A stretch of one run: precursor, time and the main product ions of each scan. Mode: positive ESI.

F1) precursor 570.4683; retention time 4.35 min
55.0565 (1%); 100.1134 (10%); 165.0897 (2%); 329.1969 (10%); 385.2912 (2%); 441.3168 (19%); 570.4736 (100%)

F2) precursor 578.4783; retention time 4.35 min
89.0613 (9%); 100.1131 (41%); 131.0648 (5%); 133.0871 (5%); 134.0907 (11%); 177.1096 (14%); 256.1577 (4%); 278.2167 (7%); 323.2521 (5%); 449.2606 (24%); 449.2899 (6%); 561.3049 (10%); 561.3878 (100%); 578.4745 (81%)

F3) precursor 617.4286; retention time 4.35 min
57.0738 (2%); 121.0622 (3%); 135.0863 (2%); 165.0915 (5%); 175.0987 (3%); 233.1936 (6%); 277.2135 (8%); 617.4275 (100%)

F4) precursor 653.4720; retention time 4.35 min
177.1207 (2%); 219.1153 (4%); 221.1423 (11%); 277.2229 (5%); 504.7721 (14%); 524.3162 (3%); 532.8423 (7%); 580.3858 (15%); 588.9001 (44%); 636.4495 (8%); 644.9458 (12%); 644.9719 (4%); 653.4661 (100%)

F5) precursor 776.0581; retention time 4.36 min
59.0643 (3%); 184.0759 (35%); 199.1568 (3%); 715.8958 (11%); 739.4779 (12%); 757.5571 (100%); 758.5558 (18%); 759.4929 (6%)

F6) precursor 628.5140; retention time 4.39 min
121.0667 (2%); 133.0854 (3%); 135.0765 (1%); 163.1150 (2%); 165.0948 (1%); 209.1153 (1%); 239.1417 (3%); 291.2339 (5%); 359.2051 (4%); 417.3685 (3%); 485.3464 (31%); 611.4294 (2%); 611.4835 (27%); 628.5121 (100%)

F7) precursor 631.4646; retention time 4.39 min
133.0680 (2%); 133.0900 (5%); 177.1206 (1%); 232.1965 (2%); 239.1118 (1%); 273.1114 (2%); 311.2009 (2%); 413.2621 (2%); 558.3771 (13%); 566.8943 (8%); 614.4218 (7%); 614.4935 (7%); 622.9476 (20%); 631.4612 (100%)

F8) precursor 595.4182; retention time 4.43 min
57.0771 (2%); 149.0941 (3%); 175.0173 (2%); 215.1645 (6%); 595.4169 (100%)

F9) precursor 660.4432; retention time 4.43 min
179.0664 (4%); 179.0715 (6%); 291.1953 (19%); 419.1698 (10%); 660.4461 (100%)

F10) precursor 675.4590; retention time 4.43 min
57.0739 (1%); 165.0841 (5%); 226.2113 (5%); 233.1867 (2%); 277.2141 (8%); 321.3244 (2%); 338.3388 (38%); 582.8427 (3%); 664.4535 (3%); 675.4493 (100%)

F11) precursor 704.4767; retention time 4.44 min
184.0688 (2%); 223.0958 (6%); 335.2225 (16%); 379.2509 (5%); 427.3123 (1%); 444.3245 (3%); 644.2941 (18%); 704.4731 (100%)

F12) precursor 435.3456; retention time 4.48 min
125.0585 (6%); 147.1187 (8%); 153.0571 (3%); 153.0659 (5%); 239.1287 (4%); 249.1547 (2%); 379.2820 (10%); 417.1608 (3%); 418.1606 (56%); 435.3448 (100%)

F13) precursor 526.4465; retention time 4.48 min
100.1133 (5%); 103.0718 (3%); 121.0594 (6%); 165.0899 (12%); 209.1137 (7%); 233.1890 (3%); 285.1705 (24%); 385.2716 (9%); 397.2959 (8%); 526.4490 (100%)

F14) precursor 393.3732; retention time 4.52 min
109.1042 (4%); 149.0243 (88%); 150.0259 (100%); 151.0284 (59%); 168.0356 (19%); 168.0479 (5%); 280.1626 (15%)

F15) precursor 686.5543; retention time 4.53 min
359.2087 (3%); 403.2319 (6%); 515.3668 (3%); 529.3796 (3%); 543.3780 (2%); 557.3808 (2%); 626.3176 (3%); 644.2810 (3%); 645.2885 (27%); 645.3341 (4%); 669.4986 (3%); 669.5292 (12%); 669.5465 (5%); 686.5526 (100%)

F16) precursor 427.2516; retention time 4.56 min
164.9880 (12%); 179.0014 (15%); 247.0583 (2%); 339.0400 (8%); 427.2478 (100%)

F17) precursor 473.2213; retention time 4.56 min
147.0201 (10%); 147.1170 (3%); 165.0305 (3%); 210.9953 (3%); 305.0338 (5%); 361.0950 (11%); 417.1584 (100%); 473.2198 (45%)

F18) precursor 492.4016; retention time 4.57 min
100.1123 (4%); 102.1292 (97%); 149.0296 (13%); 251.0431 (6%); 251.0666 (11%); 270.2408 (24%); 363.1742 (100%); 418.2626 (22%); 419.2402 (67%); 475.3124 (32%); 492.3992 (87%)

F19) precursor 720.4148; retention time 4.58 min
83.0876 (1%); 100.1129 (10%); 233.1852 (1%); 277.2111 (1%); 621.2828 (1%); 621.3130 (5%); 720.4124 (100%)

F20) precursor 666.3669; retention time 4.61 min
335.1801 (3%); 509.1909 (12%); 565.2455 (7%); 621.3075 (83%); 649.4346 (3%); 666.3690 (100%)

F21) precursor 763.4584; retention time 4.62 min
143.1142 (11%); 143.1538 (100%); 622.5042 (3%); 703.2952 (16%)

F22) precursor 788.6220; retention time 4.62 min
337.2738 (67%); 339.2917 (5%); 385.2744 (4%); 429.3625 (4%); 599.4960 (10%); 603.4256 (5%); 621.3141 (6%); 647.4998 (14%); 753.4965 (6%); 770.5349 (7%); 771.5134 (14%); 771.5412 (8%); 771.6036 (6%); 788.6179 (100%)

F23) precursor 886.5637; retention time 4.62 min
266.1819 (4%); 266.2272 (4%); 385.2709 (42%); 385.2929 (4%); 387.2924 (88%); 638.3304 (7%); 663.3916 (5%); 851.5220 (20%); 869.4957 (8%); 869.5323 (17%); 886.5682 (100%)

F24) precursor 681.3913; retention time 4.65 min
223.0521 (3%); 279.1153 (4%); 335.1770 (5%); 453.1227 (6%); 509.1825 (27%); 565.2458 (21%); 621.3079 (100%)

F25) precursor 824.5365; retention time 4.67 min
184.0728 (11%); 585.4550 (5%); 621.3030 (4%); 647.5028 (3%); 665.4986 (4%); 665.5203 (7%); 683.5250 (6%); 704.3068 (12%); 748.4899 (3%); 764.3530 (4%); 788.5070 (5%); 806.5066 (4%); 806.5596 (35%); 824.5425 (100%)

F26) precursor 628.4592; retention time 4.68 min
161.0589 (6%); 273.1812 (4%); 293.1454 (2%); 369.1689 (2%); 481.2967 (7%); 593.4031 (9%); 593.4266 (10%); 593.4462 (4%); 628.4538 (100%)

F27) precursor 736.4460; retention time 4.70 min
116.1085 (4%); 116.1445 (56%); 121.0587 (2%); 131.0684 (2%); 165.0942 (3%); 177.0966 (3%); 241.1491 (2%); 278.2215 (2%); 547.4685 (17%); 565.2587 (3%); 621.2981 (2%); 622.3068 (4%); 623.3115 (5%); 736.4437 (100%)

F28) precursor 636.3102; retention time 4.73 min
453.1310 (12%); 509.1665 (8%); 509.1867 (19%); 565.2464 (4%); 619.2731 (14%); 621.3107 (100%)

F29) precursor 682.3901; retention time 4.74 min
223.0524 (3%); 335.1783 (3%); 336.1799 (3%); 453.1225 (4%); 454.1258 (5%); 509.1848 (11%); 510.1877 (25%); 565.2491 (5%); 566.2488 (21%); 621.3090 (15%); 622.3132 (100%)

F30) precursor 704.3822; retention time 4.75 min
355.0688 (4%); 373.0903 (7%); 429.0927 (5%); 430.1003 (4%); 431.0835 (7%); 447.1154 (4%); 621.3102 (3%); 643.2855 (12%); 644.2950 (100%); 704.3926 (5%)

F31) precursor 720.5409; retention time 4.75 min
83.0870 (8%); 100.1133 (100%); 277.2160 (4%); 509.1852 (6%); 565.2444 (5%); 621.3094 (80%); 718.1136 (5%); 720.5391 (42%)

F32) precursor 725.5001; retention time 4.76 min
102.1280 (6%); 103.1323 (3%); 623.3209 (3%); 624.3305 (5%); 643.2895 (100%); 684.2438 (7%); 725.4917 (87%)

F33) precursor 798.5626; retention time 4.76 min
184.0739 (13%); 391.2859 (1%); 657.5088 (6%); 780.5529 (34%); 781.5136 (1%); 798.5540 (100%)

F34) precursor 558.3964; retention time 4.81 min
133.0842 (3%); 558.3988 (100%)

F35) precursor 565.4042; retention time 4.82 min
57.0739 (7%); 223.0510 (17%); 279.1101 (10%); 279.1200 (18%); 335.1749 (8%); 397.0525 (14%); 413.3242 (25%); 431.3401 (16%); 453.1287 (37%); 509.1813 (100%); 509.2061 (31%)

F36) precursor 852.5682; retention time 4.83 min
175.1016 (2%); 191.1053 (2%); 277.2185 (2%); 341.3133 (1%); 577.1270 (2%); 630.1406 (2%); 633.1443 (5%); 667.5302 (2%); 796.4478 (2%); 802.5198 (3%); 834.5009 (4%); 834.5367 (1%); 843.5589 (1%); 852.5804 (100%)

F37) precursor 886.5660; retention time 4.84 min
133.0869 (10%); 159.1167 (4%); 385.2753 (100%); 387.2919 (70%); 625.5086 (7%); 625.5342 (4%); 626.5202 (23%); 826.4814 (7%); 833.5099 (9%); 851.5208 (23%); 851.5493 (4%); 869.5148 (39%); 869.5635 (15%); 869.5990 (4%)

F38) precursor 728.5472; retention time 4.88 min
100.1131 (5%); 177.1157 (1%); 179.1813 (1%); 184.0661 (1%); 184.0778 (1%); 197.1891 (2%); 277.2153 (1%); 515.3598 (1%); 607.3983 (1%); 627.3020 (1%); 643.2853 (1%); 643.2999 (2%); 692.4252 (1%); 728.5445 (100%)

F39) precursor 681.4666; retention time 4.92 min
509.1858 (10%); 535.2448 (5%); 565.2439 (18%); 621.3094 (100%); 681.4715 (46%)

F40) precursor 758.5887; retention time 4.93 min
100.1087 (7%); 184.0729 (100%); 316.1789 (9%); 447.2644 (11%); 545.3811 (16%); 617.5057 (20%); 646.3176 (10%); 740.5170 (11%); 741.5815 (29%)

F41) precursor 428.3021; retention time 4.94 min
88.1164 (13%); 100.1119 (20%); 102.1226 (4%); 121.0648 (5%); 271.1622 (24%); 299.1444 (16%); 428.3021 (100%)

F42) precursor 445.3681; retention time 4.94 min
89.0614 (6%); 121.0625 (2%); 219.2113 (6%); 234.1924 (10%); 315.1851 (7%); 316.1884 (24%); 427.3464 (4%); 428.3041 (59%); 445.3715 (100%)

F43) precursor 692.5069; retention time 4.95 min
121.0625 (100%)

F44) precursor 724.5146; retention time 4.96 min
88.1123 (2%); 102.1311 (1%); 625.4092 (2%); 683.2256 (6%); 706.4609 (1%); 724.5182 (100%)

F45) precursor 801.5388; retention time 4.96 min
133.0842 (1%); 177.1065 (1%); 184.0713 (5%); 185.0785 (2%); 191.1364 (3%); 221.1324 (1%); 642.5059 (3%); 642.5201 (8%); 783.5411 (4%); 784.5370 (1%); 801.5311 (100%)

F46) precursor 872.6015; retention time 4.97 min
59.0614 (100%); 133.0845 (32%); 184.0699 (76%)

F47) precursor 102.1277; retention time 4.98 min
58.0685 (1%); 60.0488 (17%); 60.0831 (20%); 102.1293 (100%)

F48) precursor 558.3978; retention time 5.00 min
121.0653 (35%); 133.0923 (6%); 149.0941 (4%); 165.0903 (69%); 177.0868 (16%); 179.0715 (60%); 219.1773 (4%); 277.2052 (9%); 277.2205 (33%); 317.1397 (100%)

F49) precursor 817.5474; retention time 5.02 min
163.1109 (6%); 179.1063 (3%); 219.1734 (27%); 364.1887 (2%); 452.2264 (1%); 470.2289 (5%); 526.2950 (2%); 576.2642 (5%); 576.2802 (1%); 632.3334 (15%); 688.3940 (22%); 744.4600 (6%); 800.5181 (10%); 817.5380 (100%)

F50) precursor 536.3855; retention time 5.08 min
277.2139 (10%); 337.2614 (5%); 536.3862 (100%)

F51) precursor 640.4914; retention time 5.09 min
100.1118 (8%); 184.0780 (3%); 272.2241 (2%); 273.2112 (3%); 510.2003 (4%); 511.1855 (18%); 511.2079 (10%); 567.2397 (21%); 567.2709 (5%); 623.3179 (72%); 640.4947 (100%)

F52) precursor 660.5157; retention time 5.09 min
57.0762 (1%); 179.0648 (1%); 184.0751 (4%); 223.1011 (2%); 291.1955 (1%); 660.5157 (100%)

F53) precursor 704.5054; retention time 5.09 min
88.1131 (7%); 100.1137 (4%); 184.0770 (5%); 449.2125 (8%); 644.2824 (5%); 704.5105 (100%)

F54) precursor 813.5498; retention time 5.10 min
133.0854 (3%); 184.0732 (2%); 624.5035 (20%); 795.5089 (4%); 813.5499 (100%)

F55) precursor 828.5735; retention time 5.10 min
184.0746 (3%); 233.1841 (3%); 645.4831 (6%); 687.4886 (3%); 687.4997 (4%); 810.5936 (1%); 828.5704 (100%)

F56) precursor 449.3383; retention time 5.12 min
59.0615 (30%); 350.3544 (4%); 449.3420 (100%)

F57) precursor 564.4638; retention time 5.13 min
219.1746 (30%); 227.1371 (13%); 547.3293 (100%); 547.4235 (20%); 564.4634 (20%)

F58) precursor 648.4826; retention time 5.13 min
265.1464 (7%); 603.4006 (6%); 648.4772 (100%)

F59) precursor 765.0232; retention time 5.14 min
57.0738 (8%); 233.1947 (10%); 277.2225 (18%); 477.3067 (5%); 575.4904 (28%); 575.5135 (100%); 634.4329 (6%); 747.5048 (24%)

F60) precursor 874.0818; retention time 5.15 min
161.0970 (5%); 175.0950 (4%); 273.2139 (3%); 874.0897 (100%)

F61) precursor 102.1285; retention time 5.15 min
58.0658 (3%); 60.0481 (20%); 60.0838 (16%); 102.1302 (100%)

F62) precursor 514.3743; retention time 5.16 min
119.0880 (11%); 121.0677 (5%); 415.2044 (15%); 514.3759 (100%)

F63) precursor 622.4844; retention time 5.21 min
223.0536 (23%); 223.2058 (14%); 271.1599 (31%); 278.2245 (24%); 279.1163 (26%); 383.2784 (26%); 454.1213 (14%); 509.1833 (13%); 510.1858 (32%); 510.2061 (22%); 527.2346 (13%); 566.2336 (14%); 566.2622 (18%); 605.4133 (100%)

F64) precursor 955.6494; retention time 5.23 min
922.7050 (12%); 955.6511 (100%)

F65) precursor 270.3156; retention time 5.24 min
127.0864 (2%); 133.0873 (5%); 270.3142 (100%)

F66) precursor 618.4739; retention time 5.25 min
133.0621 (3%); 177.0903 (6%); 618.4713 (100%)

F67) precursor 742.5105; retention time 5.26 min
89.0626 (5%); 165.0937 (28%); 184.0659 (7%); 211.2015 (21%); 233.1920 (15%); 257.1906 (31%); 278.2227 (100%); 601.5019 (24%); 601.5314 (35%); 740.1559 (52%)

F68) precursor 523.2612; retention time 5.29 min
107.0453 (10%); 115.0555 (2%); 131.0512 (5%); 131.0815 (9%); 159.0788 (23%); 215.0757 (7%); 523.2599 (100%)

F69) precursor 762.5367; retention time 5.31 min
163.1101 (2%); 184.0729 (4%); 219.1734 (23%); 220.1817 (7%); 464.1221 (2%); 576.4821 (3%); 576.5131 (9%); 577.4992 (3%); 621.4838 (4%); 633.3359 (16%); 689.4102 (2%); 745.3599 (3%); 745.4686 (15%); 762.5392 (100%)

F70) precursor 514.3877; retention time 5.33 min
88.1121 (24%); 100.1135 (11%); 179.0681 (5%); 273.1070 (21%); 514.3879 (100%)

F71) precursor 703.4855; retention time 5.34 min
57.0685 (1%); 89.0633 (1%); 147.0786 (4%); 165.0977 (1%); 184.0716 (3%); 184.0817 (4%); 205.0758 (3%); 279.1565 (1%); 643.2870 (18%); 645.3331 (1%); 703.4881 (100%)

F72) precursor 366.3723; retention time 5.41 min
83.0845 (4%); 88.1140 (34%); 100.1105 (7%); 181.0683 (9%); 201.0460 (14%); 201.0546 (8%); 223.1040 (5%); 246.1044 (3%); 279.0939 (100%); 282.1871 (4%); 283.1826 (6%); 366.3764 (61%)

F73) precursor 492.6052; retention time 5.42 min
100.1135 (25%); 101.1158 (9%); 102.1290 (100%); 149.0252 (5%); 165.0922 (4%); 307.1077 (13%); 363.1708 (21%); 419.2368 (9%); 429.3714 (14%); 447.3497 (8%); 475.3000 (24%); 492.5980 (16%)

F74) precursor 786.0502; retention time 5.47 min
161.0996 (13%); 184.0776 (18%); 219.1722 (5%); 277.2141 (17%); 626.5152 (25%); 645.4645 (38%); 645.4955 (100%); 645.5177 (76%); 767.5015 (18%); 783.5259 (19%); 786.0620 (88%)

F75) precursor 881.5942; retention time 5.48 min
184.0752 (87%); 601.2402 (53%); 780.5676 (100%); 820.6286 (92%)

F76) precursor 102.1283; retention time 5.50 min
58.0670 (1%); 60.0477 (22%); 60.0839 (18%); 74.0979 (2%); 102.1294 (100%)

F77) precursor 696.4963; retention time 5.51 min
133.0839 (1%); 323.1892 (1%); 374.7336 (3%); 453.3352 (4%); 519.7939 (4%); 581.5413 (4%); 581.5526 (6%); 610.3315 (4%); 696.4935 (100%)

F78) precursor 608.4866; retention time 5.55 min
233.1877 (3%); 253.2185 (27%); 277.2159 (10%); 559.4294 (6%); 573.4622 (4%); 608.4874 (100%)

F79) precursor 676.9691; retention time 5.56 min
277.2095 (6%); 676.9593 (100%); 676.9780 (37%)

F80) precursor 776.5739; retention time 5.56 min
146.9825 (4%); 184.0753 (5%); 571.4759 (13%); 591.5289 (6%); 593.4516 (100%); 635.5024 (7%); 717.4418 (89%)

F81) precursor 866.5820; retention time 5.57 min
184.0744 (13%); 367.3132 (2%); 516.2941 (4%); 589.5046 (13%); 648.3678 (2%); 779.5235 (1%); 806.5021 (1%); 806.5369 (8%); 806.5605 (1%); 806.5943 (4%); 808.5790 (2%); 848.5972 (5%); 849.5247 (1%); 866.5770 (100%)

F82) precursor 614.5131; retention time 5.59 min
88.1129 (22%); 100.1106 (2%); 184.0685 (4%); 614.5106 (100%)

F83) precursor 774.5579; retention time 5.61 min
57.0707 (1%); 184.0759 (16%); 383.2510 (6%); 392.2869 (3%); 589.4885 (3%); 589.5221 (36%); 633.4835 (13%); 633.5059 (2%); 774.5521 (100%)

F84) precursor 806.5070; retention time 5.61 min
184.0735 (100%); 185.0766 (21%); 186.0790 (6%); 219.1780 (4%); 370.1797 (7%); 385.2738 (4%); 588.3372 (7%)

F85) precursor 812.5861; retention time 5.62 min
184.0726 (44%); 613.5203 (4%); 627.5262 (25%); 627.5500 (6%); 671.4974 (100%); 754.5093 (10%); 754.5430 (76%); 777.5836 (10%); 794.5212 (6%)

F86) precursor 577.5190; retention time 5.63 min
121.0602 (3%); 133.0861 (7%); 134.0905 (3%); 165.0906 (3%); 177.1143 (3%); 233.1889 (3%); 234.1917 (3%); 277.2170 (5%); 278.2195 (9%); 304.2236 (3%); 410.2960 (2%); 448.2545 (5%); 560.3820 (47%); 577.5190 (100%)

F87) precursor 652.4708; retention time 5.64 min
57.0732 (2%); 102.1278 (3%); 143.0848 (2%); 159.1156 (3%); 341.3042 (2%); 650.3747 (2%); 650.4935 (5%); 652.4722 (100%)

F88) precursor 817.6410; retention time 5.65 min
179.1075 (9%); 184.0734 (74%); 185.0726 (11%); 219.1717 (54%); 470.2238 (5%); 576.2731 (24%); 628.5351 (24%); 688.3951 (7%); 730.5365 (100%); 744.4225 (5%); 759.5460 (9%); 782.5055 (5%); 800.5129 (14%); 817.6376 (9%)

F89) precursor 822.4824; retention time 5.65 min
184.0715 (3%); 637.5159 (6%); 637.5444 (2%); 822.4802 (100%)

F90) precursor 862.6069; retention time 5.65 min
184.0707 (14%); 219.1731 (16%); 220.1754 (7%); 468.2197 (5%); 651.5287 (14%); 677.5552 (12%); 804.5224 (9%); 804.5502 (60%); 804.5835 (12%); 862.6151 (100%)

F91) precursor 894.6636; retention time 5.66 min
184.0729 (30%); 311.2403 (4%); 583.3210 (3%); 617.5392 (10%); 652.5289 (13%); 806.6064 (4%); 807.5483 (22%); 807.5968 (4%); 877.6087 (11%); 894.6644 (100%)

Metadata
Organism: Rattus norvegicus
Study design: Rats selectively bred for low (LCR) or high (HCR) running capacity were sampled at rest or after 10 minutes of exercise. Mitochondria isolated from gastrocnemius muscle were profiled by lipidomics-style LC-MS. The design compares exercise versus rest and the two lines.
Treatment: rest (no exercise)
Material: isolated skeletal muscle mitochondria (gastrocnemius)
Strain: low capacity runner (LCR)
Method: positive mode
Study: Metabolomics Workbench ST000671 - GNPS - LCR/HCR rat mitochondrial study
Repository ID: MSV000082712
